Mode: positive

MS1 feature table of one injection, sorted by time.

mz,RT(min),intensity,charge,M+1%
520.293,10.64,4.3e1,-,-
354.268,10.64,3.3e1,-,-
367.148,10.65,2.9e1,2,48
182.985,10.65,1.8e1,-,-
732.280,10.65,1.6e1,-,-
169.976,10.65,1.4e1,-,-
141.961,10.66,7.1e1,-,-
258.885,10.66,1.4e1,-,-
145.930,10.68,1.8e1,-,-
111.984,10.69,2.5e1,-,-
477.283,10.69,2.0e1,-,-
695.407,10.70,3.0e1,-,-
354.275,10.71,3.8e1,-,-
169.973,10.71,1.7e1,-,-
515.326,10.71,1.4e1,-,-
130.967,10.72,4.4e1,-,-
117.959,10.72,1.7e1,-,-
184.984,10.73,3.2e1,-,-
261.222,10.73,2.5e1,-,-
143.962,10.73,2.4e1,-,-
243.889,10.73,1.7e1,-,-
140.994,10.76,2.4e1,-,-
159.970,10.76,1.5e1,-,-
182.987,10.79,1.9e1,-,-
111.519,10.81,2.3e1,-,-
184.983,10.82,3.0e1,-,-
115.965,10.83,2.8e1,-,-
143.958,10.84,2.8e1,-,-
145.955,10.84,1.2e1,-,-
241.889,10.85,3.4e1,-,-
278.217,10.86,2.3e1,-,-
113.016,10.87,2.0e1,-,-
140.992,10.89,2.3e1,-,-
111.979,10.89,1.9e1,-,-
154.985,10.90,1.7e1,-,-
169.973,10.91,1.5e1,-,-
159.965,10.93,1.5e1,-,-
169.978,10.93,1.4e1,-,-
128.951,10.93,4.3e1,-,-
111.521,10.94,2.8e1,-,-
112.516,10.94,2.1e1,-,-
111.984,10.95,2.3e1,-,-
171.994,10.95,1.3e1,-,-
139.985,10.96,4.7e1,-,-
184.986,10.97,4.4e1,-,-
130.966,10.97,4.2e1,1,5
154.990,10.97,2.5e1,-,-
278.218,10.98,2.7e1,-,-
186.961,10.99,5.4e1,-,-
156.990,11.01,1.8e1,-,-
112.959,11.02,1.3e1,-,-
111.517,11.03,2.7e1,-,-
101.072,11.03,1.9e1,-,-
577.268,11.04,1.5e1,-,-
143.958,11.06,3.6e1,-,-
112.518,11.06,1.8e1,-,-
258.893,11.06,1.5e1,-,-
113.965,11.10,5.7e1,-,-
186.963,11.10,5.4e1,-,-
184.987,11.10,2.9e1,-,-
101.069,11.11,1.5e1,-,-
479.296,11.13,3.5e1,-,-
140.994,11.13,2.0e1,-,-
527.236,11.14,4.6e1,-,-
505.257,11.15,4.2e1,-,-
241.888,11.15,2.8e1,-,-
110.015,11.16,4.4e1,-,-
140.997,11.16,2.8e1,-,-
113.015,11.16,1.8e1,-,-
117.958,11.17,1.5e1,-,-
334.243,11.18,3.1e1,-,-
143.961,11.19,4.0e1,-,-
140.990,11.19,1.7e1,-,-
115.964,11.20,2.6e1,-,-
334.249,11.21,3.3e1,-,-
559.174,11.21,1.7e1,-,-
111.518,11.22,3.8e1,-,-
169.979,11.23,1.3e1,-,-
128.951,11.25,3.8e1,-,-
602.247,11.25,1.2e1,-,-
527.234,11.26,3.9e1,-,-
537.306,11.26,2.9e1,-,-
100.011,11.27,1.7e1,-,-
542.314,11.28,1.8e1,-,-
561.279,11.28,1.3e1,-,-
353.265,11.29,5.6e1,-,-
101.069,11.29,1.6e1,-,-
537.292,11.31,3.5e1,-,-
140.992,11.31,2.2e1,-,-
559.152,11.31,1.5e1,-,-
113.964,11.32,6.3e1,-,-
505.255,11.34,4.6e1,-,-
523.291,11.34,2.8e1,-,-
154.969,11.34,1.2e1,-,-
579.274,11.35,6.2e1,-,-
143.957,11.37,3.2e1,-,-
115.962,11.37,2.9e1,-,-
601.270,11.37,2.0e1,-,-
140.956,11.37,1.8e1,-,-
637.194,11.37,1.3e1,-,-
580.280,11.37,2.8e1,-,-
140.996,11.37,2.4e1,-,-
261.225,11.37,1.2e1,-,-
112.961,11.38,1.7e1,-,-
117.958,11.38,1.4e1,-,-
186.959,11.40,4.3e1,-,-
635.200,11.40,2.2e1,-,-
580.297,11.40,2.0e1,-,-
559.177,11.40,1.5e1,-,-
632.195,11.41,1.7e1,-,-
333.247,11.43,7.2e1,-,-
241.886,11.43,2.5e1,-,-
479.297,11.45,6.7e1,-,-
186.956,11.45,4.0e1,-,-
505.250,11.45,2.5e1,-,-
470.237,11.46,1.7e1,-,-
569.235,11.47,1.3e1,-,-
169.976,11.48,1.3e1,-,-
154.984,11.48,2.7e1,-,-
140.994,11.48,2.6e1,-,-
111.980,11.48,1.3e1,-,-
354.270,11.49,2.7e1,-,-
633.192,11.49,2.5e1,-,-
115.968,11.49,2.4e1,-,-
635.194,11.49,2.3e1,-,-
529.249,11.50,3.0e1,-,-
632.193,11.50,1.6e1,-,-
637.204,11.50,1.2e1,-,-
527.240,11.51,5.6e1,1,35
559.179,11.51,2.2e1,-,-
596.293,11.51,1.5e1,-,-
333.240,11.53,7.3e1,-,-
619.250,11.53,1.7e1,-,-
542.309,11.53,3.1e1,-,-
115.964,11.53,3.0e1,-,-
145.954,11.54,2.2e1,-,-
159.965,11.54,1.2e1,-,-
469.230,11.56,6.5e1,-,-
558.168,11.56,2.3e1,-,-
479.294,11.57,6.7e1,1,24
529.249,11.57,3.0e1,-,-
117.958,11.57,1.4e1,-,-
333.244,11.59,6.6e1,-,-
532.350,11.59,1.6e1,-,-
112.514,11.59,1.9e1,-,-
165.984,11.59,1.9e1,-,-
184.988,11.60,3.9e1,-,-
169.976,11.60,1.4e1,-,-
100.510,11.61,4.4e1,-,-
527.233,11.62,5.3e1,-,-
258.886,11.62,1.2e1,-,-
507.266,11.63,3.0e1,-,-
354.273,11.64,2.4e1,-,-
527.238,11.64,4.7e1,-,-
140.952,11.65,1.3e1,-,-
579.277,11.66,4.9e1,-,-
184.981,11.66,3.7e1,-,-
505.257,11.67,2.6e1,-,-
601.266,11.67,1.3e1,-,-
101.072,11.68,2.3e1,-,-
128.953,11.70,3.5e1,-,-
111.979,11.70,1.9e1,-,-
538.306,11.70,3.1e1,-,-
261.219,11.70,2.7e1,-,-
580.296,11.70,1.7e1,-,-
530.259,11.70,1.4e1,-,-
279.231,11.71,3.6e1,1,22
635.203,11.71,1.4e1,-,-
139.987,11.72,5.5e1,-,-
117.964,11.72,1.5e1,-,-
115.966,11.74,2.9e1,-,-
143.959,11.75,3.6e1,-,-
140.952,11.75,1.5e1,-,-
337.273,11.75,3.2e1,-,-
130.966,11.76,3.0e1,-,-
113.012,11.77,2.1e1,-,-
100.008,11.78,1.2e1,-,-
522.279,11.80,4.3e1,-,-
139.986,11.81,5.4e1,-,-
113.016,11.81,2.1e1,-,-
223.992,11.81,1.5e1,-,-
496.335,11.82,3.2e1,-,-
100.011,11.83,1.5e1,-,-
279.230,11.84,3.7e1,-,-
597.294,11.86,1.8e1,-,-
507.274,11.86,1.1e1,-,-
337.270,11.88,2.9e1,-,-
523.274,11.89,2.1e1,-,-
243.882,11.90,2.1e1,-,-
117.959,11.91,1.5e1,-,-
529.245,11.91,1.4e1,-,-
154.994,11.91,1.2e1,-,-
126.968,11.92,1.3e1,-,-
572.428,11.93,1.6e1,-,-
184.987,11.94,4.4e1,-,-
454.374,11.94,1.5e1,-,-
140.952,11.94,1.2e1,-,-
186.966,11.96,4.9e1,-,-
140.997,11.96,3.0e1,-,-
113.015,11.96,2.3e1,-,-
156.988,11.96,1.5e1,-,-
139.988,11.97,5.2e1,-,-
528.403,11.97,3.4e1,1,30
533.373,11.97,2.1e1,-,-
322.292,11.97,1.5e1,-,-
485.378,11.99,1.3e1,-,-
358.263,12.00,3.7e1,-,-
415.306,12.00,3.6e1,-,-
423.330,12.00,2.9e1,-,-
380.318,12.00,2.2e1,-,-
113.965,12.01,5.3e1,-,-
379.304,12.01,4.8e1,-,-
410.345,12.01,2.9e1,-,-
165.982,12.01,2.1e1,-,-
454.364,12.02,3.0e1,-,-
159.967,12.02,1.4e1,-,-
372.271,12.02,1.4e1,-,-
489.336,12.03,4.4e1,-,-
158.965,12.04,6.3e1,-,-
454.291,12.04,5.0e1,-,-
498.394,12.04,2.1e1,-,-
352.306,12.04,1.9e1,-,-
149.947,12.04,1.2e1,-,-
100.011,12.05,1.5e1,-,-
112.963,12.05,1.5e1,-,-
154.969,12.06,2.3e1,-,-
393.330,12.07,1.8e1,-,-
186.966,12.08,4.7e1,-,-
490.330,12.08,1.4e1,-,-
528.410,12.08,2.5e1,-,-
117.958,12.08,1.5e1,-,-
327.252,12.09,3.2e1,-,-
507.268,12.09,1.8e1,-,-
143.957,12.10,4.2e1,-,-
471.245,12.10,1.4e1,-,-
115.964,12.11,3.5e1,-,-
184.985,12.12,5.4e1,-,-
291.254,12.12,3.0e1,-,-
416.307,12.13,1.4e1,-,-
440.357,12.13,5.9e1,-,-
371.276,12.13,5.2e1,-,-
497.334,12.14,6.5e1,-,-
379.308,12.14,6.1e1,-,-
396.337,12.14,3.4e1,-,-
100.015,12.16,1.5e1,-,-
243.885,12.18,1.6e1,-,-
459.328,12.19,2.1e1,-,-
305.273,12.19,1.6e1,-,-
405.255,12.19,1.2e1,-,-
154.969,12.19,2.8e1,-,-
455.274,12.19,1.4e1,-,-
108.959,12.19,1.2e1,-,-
454.293,12.22,5.3e1,-,-
140.998,12.22,2.3e1,-,-
241.884,12.23,2.7e1,-,-
497.342,12.24,6.4e1,-,-
523.349,12.24,2.2e1,-,-
145.953,12.24,2.1e1,-,-
138.984,12.24,1.7e1,-,-
110.017,12.24,4.7e1,-,-
140.955,12.24,2.2e1,-,-
349.299,12.24,2.2e1,-,-
125.966,12.24,1.3e1,-,-
184.982,12.25,4.6e1,-,-
493.308,12.25,1.7e1,-,-
117.963,12.25,1.3e1,-,-
130.968,12.26,2.2e1,-,-
137.966,12.27,1.6e1,-,-
313.904,12.29,1.5e1,-,-
449.277,12.31,1.8e1,-,-
112.517,12.32,2.9e1,-,-
371.271,12.33,2.7e1,-,-
141.958,12.34,6.1e1,-,-
143.960,12.34,5.3e1,-,-
115.964,12.34,3.6e1,-,-
140.957,12.35,2.1e1,-,-
327.256,12.36,2.4e1,-,-
523.357,12.36,1.5e1,-,-
111.980,12.37,1.8e1,-,-
178.991,12.39,1.6e1,-,-
140.995,12.40,4.1e1,-,-
101.009,12.41,1.5e1,-,-
165.986,12.41,2.3e1,-,-
243.882,12.42,2.3e1,-,-
335.262,12.43,1.9e1,-,-
140.948,12.43,1.9e1,-,-
137.964,12.43,1.7e1,-,-
301.148,12.43,1.2e1,-,-
241.887,12.44,3.5e1,-,-
154.967,12.44,3.2e1,-,-
108.961,12.45,1.7e1,-,-
117.953,12.46,1.3e1,-,-
111.979,12.48,1.2e1,-,-
137.969,12.50,1.5e1,-,-
140.995,12.51,3.3e1,-,-
480.311,12.51,1.2e1,-,-
517.378,12.52,1.8e1,-,-
117.959,12.52,1.3e1,-,-
143.958,12.52,6.5e1,-,-
561.391,12.55,1.3e1,-,-
517.372,12.56,2.2e1,-,-
137.964,12.56,1.5e1,-,-
158.964,12.57,5.6e1,-,-
112.964,12.57,1.3e1,-,-
523.354,12.58,2.9e1,-,-
145.953,12.58,1.8e1,-,-
149.025,12.60,2.4e1,-,-
241.889,12.61,2.7e1,-,-
117.961,12.61,1.5e1,-,-
182.967,12.63,4.7e1,-,-
128.953,12.63,2.6e1,-,-
139.988,12.64,7.2e1,-,-
143.961,12.64,5.9e1,-,-
101.072,12.65,2.5e1,-,-
474.334,12.65,1.2e1,-,-
117.957,12.66,1.6e1,-,-
113.965,12.67,4.5e1,-,-
186.954,12.68,2.7e1,-,-
137.965,12.68,1.8e1,-,-
473.344,12.69,4.4e1,-,-
139.990,12.71,6.9e1,-,-
100.012,12.71,2.1e1,-,-
429.312,12.72,4.7e1,-,-
241.888,12.72,2.4e1,-,-
128.953,12.73,2.2e1,-,-
195.991,12.73,1.7e1,-,-
141.984,12.74,2.9e1,-,-
165.987,12.74,2.9e1,-,-
158.962,12.74,5.6e1,-,-
125.963,12.74,1.6e1,-,-
182.966,12.75,5.8e1,-,-
115.965,12.75,4.2e1,-,-
138.978,12.75,1.6e1,-,-
101.009,12.76,1.2e1,-,-
429.319,12.78,6.3e1,-,-
430.315,12.78,1.5e1,-,-
154.971,12.79,5.1e1,-,-
223.990,12.79,3.4e1,-,-
101.072,12.79,1.8e1,-,-
284.911,12.85,1.4e1,-,-
143.960,12.87,4.8e1,-,-
141.967,12.89,7.3e1,-,-
137.967,12.89,2.0e1,-,-
130.969,12.89,1.8e1,-,-
385.294,12.90,4.8e1,-,-
128.950,12.90,2.3e1,-,-
113.964,12.91,4.3e1,-,-
243.888,12.92,2.7e1,-,-
531.268,12.92,2.4e1,-,-
138.974,12.92,1.9e1,-,-
182.967,12.93,5.1e1,-,-
178.989,12.93,1.3e1,-,-
101.507,12.94,1.4e1,-,-
223.989,12.95,3.7e1,-,-
337.274,12.96,6.0e1,-,-
243.892,12.96,2.6e1,-,-
108.964,12.96,1.3e1,-,-
139.990,12.97,7.2e1,-,-
115.963,12.98,2.9e1,-,-
154.969,13.00,3.6e1,-,-
243.885,13.00,2.9e1,-,-
141.988,13.01,3.2e1,-,-
340.359,13.02,1.7e1,-,-
158.965,13.03,4.6e1,-,-
115.968,13.03,4.3e1,-,-
128.951,13.03,2.1e1,-,-
142.992,13.03,2.0e1,-,-
101.009,13.03,1.2e1,-,-
156.989,13.04,1.8e1,-,-
154.975,13.06,4.2e1,-,-
186.954,13.06,2.0e1,-,-
223.993,13.07,3.1e1,-,-
112.516,13.09,3.6e1,-,-
101.071,13.09,3.1e1,-,-
145.956,13.10,2.8e1,-,-
140.996,13.11,4.3e1,-,-
337.277,13.12,5.7e1,-,-
128.955,13.12,2.2e1,-,-
101.508,13.12,1.2e1,-,-
241.880,13.13,2.7e1,-,-
140.953,13.14,2.1e1,-,-
526.430,13.14,1.2e1,-,-
182.966,13.15,6.5e1,-,-
115.964,13.15,3.6e1,-,-
243.886,13.16,3.4e1,-,-
113.967,13.17,3.4e1,-,-
243.882,13.18,3.6e1,-,-
165.989,13.18,2.4e1,-,-
531.275,13.18,2.3e1,-,-
142.995,13.18,2.0e1,-,-
137.968,13.18,1.8e1,-,-
108.961,13.18,1.4e1,-,-
124.952,13.21,1.3e1,-,-
154.969,13.22,4.4e1,-,-
195.995,13.23,1.4e1,-,-
101.070,13.23,2.5e1,-,-
138.974,13.23,1.7e1,-,-
243.888,13.25,3.3e1,-,-
165.985,13.25,2.6e1,-,-
100.012,13.25,2.2e1,-,-
